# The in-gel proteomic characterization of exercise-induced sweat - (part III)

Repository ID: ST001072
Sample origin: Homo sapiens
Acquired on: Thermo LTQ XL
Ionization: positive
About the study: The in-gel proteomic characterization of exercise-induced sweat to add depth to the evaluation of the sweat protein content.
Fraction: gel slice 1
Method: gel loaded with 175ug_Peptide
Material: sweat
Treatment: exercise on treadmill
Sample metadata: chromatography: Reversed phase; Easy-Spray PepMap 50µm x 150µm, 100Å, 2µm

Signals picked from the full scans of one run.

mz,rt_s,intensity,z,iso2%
424.898,718,4.8e4,-,-
560.873,742,1.1e5,1,-
826.806,747,3.9e4,-,-
576.845,747,3.1e4,-,-
572.866,747,2.3e4,-,-
1098.757,752,2.3e4,-,-
690.831,754,2.7e4,-,-
430.915,755,1.6e5,-,-
544.895,759,2.4e4,-,-
645.850,759,2.1e4,-,-
618.831,762,2.3e4,-,-
428.919,762,2.2e4,-,-
968.799,762,2.0e4,-,-
832.823,765,4.1e4,-,-
1104.774,765,1.8e4,-,-
962.782,766,2.6e4,-,-
708.842,766,2.1e4,-,-
696.848,772,7.3e4,-,-
446.889,783,1.9e4,-,-
674.348,1061,3.7e4,1,-
537.313,1087,5.5e4,-,-
559.295,1090,3.1e4,-,-
695.338,1093,3.1e4,-,-
717.319,1103,1.9e4,-,-
1138.435,1141,4.8e4,1,15
1237.503,1141,2.8e4,1,17
422.171,1141,1.8e4,-,-
508.252,1151,4.4e4,1,-
1067.398,1151,2.3e4,-,-
1074.545,1160,2.4e4,1,17
515.331,1251,3.7e5,1,3
377.154,1293,1.9e4,-,-
902.425,1302,3.8e4,1,-
1006.473,1302,2.6e4,-,-
588.347,1302,2.6e4,-,-
1167.498,1357,2.0e5,-,-
1007.466,1357,6.0e4,1,-
1074.546,1357,2.5e4,1,17
764.380,1357,2.2e4,1,-
1045.566,1367,1.7e5,1,15
758.417,1367,2.2e4,1,-
1033.519,1367,2.0e4,1,-
661.364,1385,2.6e4,-,-
789.473,1394,4.3e5,1,7
674.383,1394,4.2e4,-,-
577.320,1394,2.0e4,-,-
811.455,1403,2.9e4,1,-
772.440,1412,2.9e5,1,6
794.422,1412,7.5e4,1,-
443.042,1412,5.5e4,1,23
416.197,1412,2.4e4,-,-
810.387,1412,2.3e4,1,-
816.404,1412,2.1e4,1,-
673.379,1421,1.4e5,-,-
880.443,1430,1.6e5,1,-
724.277,1430,2.9e4,1,17
653.240,1430,2.8e4,-,-
378.182,1430,2.5e4,-,-
538.212,1430,2.0e4,-,-
350.136,1430,1.9e4,-,-
904.401,1440,3.5e4,1,-
984.491,1468,9.8e4,1,-
896.483,1495,2.2e4,-,-
874.501,1504,6.2e4,1,-
596.353,1504,1.9e4,-,-
940.450,1504,1.9e4,1,-
689.330,1513,1.3e5,1,4
842.511,1522,2.7e6,1,9
864.493,1522,2.7e5,1,-
472.289,1522,9.3e4,-,-
832.491,1522,7.1e4,-,-
886.476,1522,5.9e4,-,-
571.357,1522,5.2e4,-,-
743.442,1522,5.0e4,-,-
385.257,1522,4.9e4,1,-
895.423,1522,4.7e4,1,-
672.405,1522,4.4e4,-,-
866.470,1522,4.2e4,-,-
806.421,1522,2.0e4,-,-
368.230,1522,2.0e4,-,-
1248.591,1531,4.0e4,-,-
951.444,1531,3.5e4,1,-
391.199,1531,3.2e4,1,-
1186.475,1531,1.9e4,-,-
802.432,1531,1.9e4,1,-
711.312,1540,2.7e4,-,-
856.527,1540,1.8e4,1,-
1055.592,1549,2.0e4,1,-
870.507,1549,1.9e4,1,-
513.315,1558,2.0e4,-,-
1039.522,1568,2.0e4,1,-
644.265,1586,3.1e4,-,-
1263.567,1586,2.8e4,-,-
1134.525,1586,2.7e4,-,-
391.129,1586,2.1e4,-,-
458.200,1595,2.9e4,-,-
370.137,1595,2.0e4,-,-
445.314,1604,2.0e4,1,-
973.534,1631,3.8e4,1,-
596.353,1648,6.6e4,1,-
499.299,1648,5.8e4,1,-
940.451,1648,2.7e4,1,-
866.366,1648,2.3e4,-,-
1068.546,1648,2.0e4,1,-
358.209,1657,2.1e4,-,-
1201.512,1666,4.1e4,2,-
359.194,1666,3.3e4,-,-
657.236,1666,2.7e4,1,-
1069.456,1666,2.5e4,2,-
1212.504,1666,2.2e4,-,-
1179.604,1676,4.0e4,1,17
645.369,1676,2.0e4,1,-
887.497,1676,1.9e4,-,-
1121.474,1694,2.2e5,1,-
588.348,1694,4.3e4,-,-
388.231,1694,2.4e4,-,-
717.390,1694,2.1e4,-,-
1143.457,1694,2.0e4,1,-
764.431,1703,2.9e4,1,-
951.454,1703,2.5e4,1,-
1003.397,1703,2.1e4,-,-
652.351,1703,1.9e4,-,-
960.565,1721,5.1e5,-,-
441.199,1748,2.2e4,-,-
1149.618,1756,3.1e5,-,-
820.474,1756,2.8e5,2,-
589.331,1756,2.6e5,-,-
900.517,1756,2.1e5,1,-
490.263,1756,2.1e5,-,-
702.416,1756,1.5e5,-,-
831.465,1756,1.4e5,2,-
803.464,1756,1.3e5,-,-
361.220,1756,1.1e5,-,-
412.220,1756,9.4e4,-,-
1187.666,1756,7.2e4,-,-
453.283,1756,6.5e4,-,-
426.199,1756,6.1e4,-,-
825.420,1756,2.1e4,-,-
657.236,1784,2.5e4,-,-
1000.606,1802,3.7e5,-,-
1022.588,1802,8.7e4,-,-
858.931,1812,4.1e4,-,-
427.304,1857,3.1e4,1,-
1024.567,1857,2.0e4,-,-
567.362,1892,6.2e4,1,-
595.357,1892,5.9e4,-,-
737.469,1892,4.6e4,-,-
454.278,1892,3.8e4,-,-
696.369,1892,3.7e4,-,-
666.431,1892,2.4e4,-,-
482.273,1892,2.3e4,-,-
441.199,1892,2.2e4,-,-
1006.523,1910,6.3e4,1,-
1004.971,1910,5.3e4,2,-
1028.505,1910,3.2e4,1,-
1412.779,1910,2.0e4,-,-
1088.598,1919,1.3e5,1,-
900.517,1919,1.2e5,1,-
1187.666,1919,6.8e4,1,-
1315.725,1919,5.2e4,1,-
706.892,1919,2.2e4,2,-
691.336,2003,4.9e5,1,4
719.331,2003,3.5e5,1,-
955.972,2003,2.6e5,2,-
804.421,2003,2.4e5,1,-
832.416,2003,1.7e5,1,-
933.464,2003,1.5e5,1,-
961.459,2003,1.4e5,1,17
620.299,2003,1.3e5,1,-
648.294,2003,1.3e5,-,-
533.266,2003,1.3e5,1,-
414.193,2003,1.1e5,-,-
674.309,2003,8.3e4,-,-
603.272,2003,7.0e4,-,-
630.283,2003,6.8e4,-,-
516.239,2003,6.4e4,1,-
561.261,2003,5.5e4,1,-
851.417,2003,5.4e4,-,-
445.194,2003,5.3e4,-,-
427.183,2003,5.2e4,-,-
386.198,2003,4.9e4,-,-
1175.555,2003,4.6e4,1,-
1668.781,2003,4.2e4,-,-
966.963,2003,3.6e4,2,-
556.226,2003,3.3e4,-,-
491.178,2003,3.2e4,-,-
397.166,2003,2.5e4,-,-
509.189,2003,2.5e4,-,-
1079.529,2003,2.4e4,-,-
975.448,2003,2.2e4,-,-
1405.646,2003,2.1e4,-,-
574.236,2003,2.1e4,-,-
355.144,2003,2.0e4,-,-
673.326,2003,2.0e4,-,-
1020.539,2021,7.9e4,1,-
1042.521,2021,3.5e4,-,-
460.289,2065,6.4e4,-,-
439.231,2065,3.9e4,-,-
660.405,2065,3.3e4,-,-
559.357,2065,2.7e4,-,-
421.220,2065,2.1e4,-,-
1107.061,2083,1.8e5,1,-
429.174,2083,4.9e4,-,-
386.204,2083,4.2e4,-,-
404.234,2083,3.8e4,-,-
414.199,2083,2.9e4,-,-
576.242,2083,2.9e4,-,-
1204.570,2083,2.7e4,-,-
1202.584,2083,2.5e4,-,-
558.216,2083,2.4e4,-,-
1128.541,2083,2.1e4,-,-
705.285,2083,2.1e4,-,-
779.370,2092,1.5e6,1,6
878.438,2092,1.0e6,1,7
551.258,2092,7.1e5,1,2
677.399,2092,4.4e5,-,-
437.215,2092,4.2e5,1,-
417.246,2092,3.9e5,1,-
409.220,2092,3.6e5,1,-
664.342,2092,3.1e5,1,-
530.330,2092,3.1e5,-,-
991.523,2092,2.7e5,1,17
666.285,2092,2.5e5,1,5
805.458,2092,2.2e5,-,-
480.221,2092,2.0e5,1,-
850.444,2092,1.8e5,1,6
523.263,2092,1.6e5,1,-
636.348,2092,1.2e5,1,-
438.174,2092,1.2e5,1,-
506.236,2092,1.2e5,1,-
1177.588,2092,1.0e5,1,16
1120.566,2092,1.0e5,1,23
762.343,2092,8.2e4,1,-
412.147,2092,7.4e4,-,-
375.204,2092,6.8e4,1,-
430.158,2092,6.6e4,-,-
765.354,2092,5.8e4,1,-
390.189,2092,5.2e4,2,-
609.264,2092,5.0e4,-,-
579.289,2092,5.0e4,-,-
1291.631,2092,5.0e4,1,-
372.152,2092,4.8e4,-,-
381.153,2092,4.6e4,-,-
761.359,2092,4.2e4,1,74
365.194,2092,4.1e4,-,-
534.231,2092,4.0e4,-,-
1420.674,2092,4.0e4,1,-
707.385,2092,3.8e4,-,-
387.167,2092,3.6e4,-,-
963.528,2092,3.5e4,1,-
394.137,2092,3.4e4,-,-
861.412,2092,3.4e4,-,-
1140.524,2092,2.9e4,-,-
454.241,2092,2.8e4,-,-
446.241,2092,2.8e4,-,-
833.418,2092,2.6e4,-,-
410.179,2092,2.5e4,-,-
389.219,2092,2.5e4,-,-
391.210,2092,2.5e4,-,-
860.428,2092,2.4e4,-,-
541.190,2092,2.4e4,-,-
360.156,2092,2.3e4,-,-
649.259,2092,2.2e4,-,-
543.242,2092,2.1e4,-,-
619.321,2092,2.1e4,-,-
442.230,2092,2.1e4,-,-
552.242,2092,2.1e4,-,-
647.316,2092,2.0e4,-,-
384.152,2092,2.0e4,-,-
395.120,2092,1.9e4,-,-
439.723,2092,1.9e4,-,-
415.162,2092,1.9e4,-,-
463.194,2092,1.8e4,-,-
1051.549,2101,2.0e4,-,-
1013.601,2110,1.5e6,-,-
934.462,2110,9.3e4,1,-
1047.546,2110,8.6e4,1,-
806.402,2110,7.3e4,1,-
1160.630,2110,6.4e4,1,-
567.362,2110,6.1e4,-,-
1289.673,2110,5.9e4,1,-
369.262,2110,4.5e4,-,-
696.369,2110,4.4e4,-,-
454.278,2110,3.4e4,-,-
678.343,2110,3.3e4,-,-
464.247,2110,3.0e4,-,-
579.274,2110,2.7e4,-,-
1475.754,2110,2.6e4,1,-
429.216,2110,2.6e4,-,-
552.315,2110,2.4e4,-,-
811.437,2110,2.2e4,-,-
917.433,2110,1.9e4,-,-
666.431,2110,1.9e4,-,-
809.453,2119,1.7e5,1,-
1358.633,2119,6.5e4,-,-
737.468,2119,5.0e4,-,-
595.357,2119,5.0e4,-,-
375.225,2119,4.4e4,-,-
449.168,2119,3.8e4,-,-
664.368,2119,3.6e4,-,-
1189.531,2119,2.2e4,-,-
908.522,2119,2.1e4,1,-
1013.496,2137,5.1e5,-,-
829.382,2137,4.8e5,2,-
1126.581,2137,3.2e5,-,-
609.325,2137,2.1e5,1,-
737.384,2137,1.6e5,1,-
405.178,2137,1.1e5,1,-
867.431,2137,1.0e5,-,-
403.165,2137,7.3e4,-,-
518.262,2137,4.6e4,-,-
428.215,2137,4.4e4,-,-
385.130,2137,2.9e4,-,-
1174.686,2137,1.9e4,-,-
545.016,2146,8.5e4,1,17
1124.528,2146,2.0e4,-,-
471.199,2155,4.0e4,-,-
373.152,2155,3.9e4,-,-
1042.493,2155,3.4e4,-,-
572.247,2155,2.9e4,-,-
978.475,2155,2.3e4,-,-
356.173,2155,2.1e4,-,-
970.973,2192,2.4e5,2,-
991.523,2192,1.5e5,1,-
1120.566,2192,1.4e5,1,16
1548.733,2192,9.9e4,-,-
1420.674,2192,9.8e4,1,32
1177.588,2192,7.5e4,1,20
848.906,2192,7.5e4,-,-
1291.631,2192,6.5e4,1,-
1695.802,2192,6.2e4,1,43
393.214,2192,5.8e4,-,-
774.869,2192,5.8e4,-,-
904.946,2192,3.5e4,2,-
710.840,2192,2.6e4,-,-
981.964,2192,2.4e4,-,-
1017.586,2201,5.5e4,-,-
978.023,2210,3.4e4,2,-
921.481,2210,2.2e4,-,-
1744.902,2210,1.9e4,-,-
961.968,2239,8.8e4,2,-
375.203,2239,3.5e4,-,-
389.183,2239,2.8e4,-,-
961.505,2257,1.7e5,-,-
458.189,2257,1.7e5,1,-
1142.599,2257,1.2e5,-,-
465.283,2257,1.0e5,-,-
994.513,2257,9.2e4,1,-
1108.556,2257,8.5e4,1,-
676.379,2257,6.6e4,-,-
437.288,2257,6.5e4,-,-
823.448,2257,6.3e4,-,-
373.282,2257,6.1e4,-,-
1209.604,2257,4.9e4,-,-
559.237,2257,3.4e4,-,-
352.199,2257,2.9e4,-,-
473.215,2257,2.6e4,-,-
359.172,2257,2.2e4,-,-
430.194,2257,1.9e4,-,-
1130.518,2276,1.4e5,2,-
363.188,2276,4.4e4,-,-
373.152,2276,3.7e4,-,-
1173.560,2276,3.5e4,1,-
391.162,2276,3.3e4,-,-
1036.501,2276,2.9e4,1,-
1141.509,2276,2.5e4,2,-
1022.504,2313,3.9e4,-,-
983.579,2322,4.0e6,-,-
397.209,2322,1.2e5,-,-
369.214,2322,6.7e4,-,-
763.484,2330,3.0e4,-,-
626.425,2330,2.9e4,1,-
525.377,2330,2.0e4,-,-
1023.054,2348,7.1e5,2,-
1279.729,2348,5.9e5,1,24
712.436,2348,5.8e5,1,6
392.146,2348,5.2e5,1,-
453.246,2348,2.9e5,1,-
439.256,2348,2.3e5,1,-
568.299,2348,2.3e5,-,-
362.172,2348,2.0e5,-,-
487.324,2348,1.5e5,-,-
970.523,2348,1.5e5,1,-
425.251,2348,1.2e5,-,-
841.479,2348,1.2e5,-,-
491.214,2348,1.2e5,1,-
1034.045,2348,1.0e5,2,-
1069.592,2348,9.6e4,1,-
373.282,2348,9.2e4,-,-
764.363,2348,8.3e4,-,-
1182.676,2348,8.2e4,-,-
615.383,2348,7.8e4,-,-
976.516,2348,7.6e4,-,-
617.294,2348,7.6e4,-,-
358.162,2348,7.5e4,-,-
1234.603,2348,7.4e4,1,-
695.410,2348,7.1e4,1,-
1087.533,2348,6.5e4,1,-
877.447,2348,6.4e4,-,-
540.304,2348,6.1e4,-,-
